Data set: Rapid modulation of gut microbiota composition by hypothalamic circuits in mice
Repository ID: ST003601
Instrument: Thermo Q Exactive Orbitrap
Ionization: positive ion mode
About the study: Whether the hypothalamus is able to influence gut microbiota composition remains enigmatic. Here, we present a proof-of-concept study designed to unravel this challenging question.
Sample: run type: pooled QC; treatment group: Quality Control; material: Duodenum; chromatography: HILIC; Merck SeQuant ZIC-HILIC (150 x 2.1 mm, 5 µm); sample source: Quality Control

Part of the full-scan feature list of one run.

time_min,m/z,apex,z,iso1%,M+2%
18.37,348.310,3.3e4,-,-,-
18.43,150.058,6.3e5,-,-,-
18.43,114.055,6.7e4,-,-,-
18.43,85.076,4.0e4,-,-,-
18.43,351.243,3.8e4,-,-,-
18.43,284.171,3.1e4,-,-,-
18.43,283.103,3.0e4,-,-,-
18.48,248.160,1.0e6,1,9,-
18.48,161.128,6.5e5,-,-,-
18.48,61.040,4.1e5,-,-,-
18.48,270.142,1.8e5,-,-,-
18.48,176.113,1.7e5,-,-,-
18.48,144.102,1.4e5,-,-,-
18.48,291.184,9.4e4,-,-,-
18.48,134.106,3.0e4,-,-,-
18.48,127.061,2.8e4,-,-,-
18.53,123.055,1.1e6,-,-,-
18.53,204.134,2.8e5,-,-,-
18.53,148.043,1.2e5,-,-,-
18.53,372.310,1.2e5,1,23,-
18.53,153.066,6.9e4,-,-,-
18.53,162.058,5.2e4,-,-,-
18.53,152.107,4.0e4,-,-,-
18.53,132.097,3.8e4,-,-,-
18.53,175.086,3.0e4,-,-,-
18.53,115.073,2.9e4,-,-,-
18.53,185.092,2.8e4,-,-,-
18.59,136.062,7.4e5,-,-,-
18.59,262.151,6.1e5,-,-,-
18.59,268.104,2.7e5,1,13,-
18.59,139.098,1.7e5,-,-,-
18.59,114.099,7.6e4,-,-,-
18.59,228.196,6.6e4,-,-,-
18.59,122.071,5.7e4,-,-,-
18.59,169.097,4.1e4,-,-,-
18.59,300.289,2.9e4,-,-,-
18.59,231.170,2.9e4,-,-,-
18.64,88.076,1.1e6,-,-,-
18.64,79.990,5.4e5,-,-,-
18.64,61.029,2.4e5,-,-,-
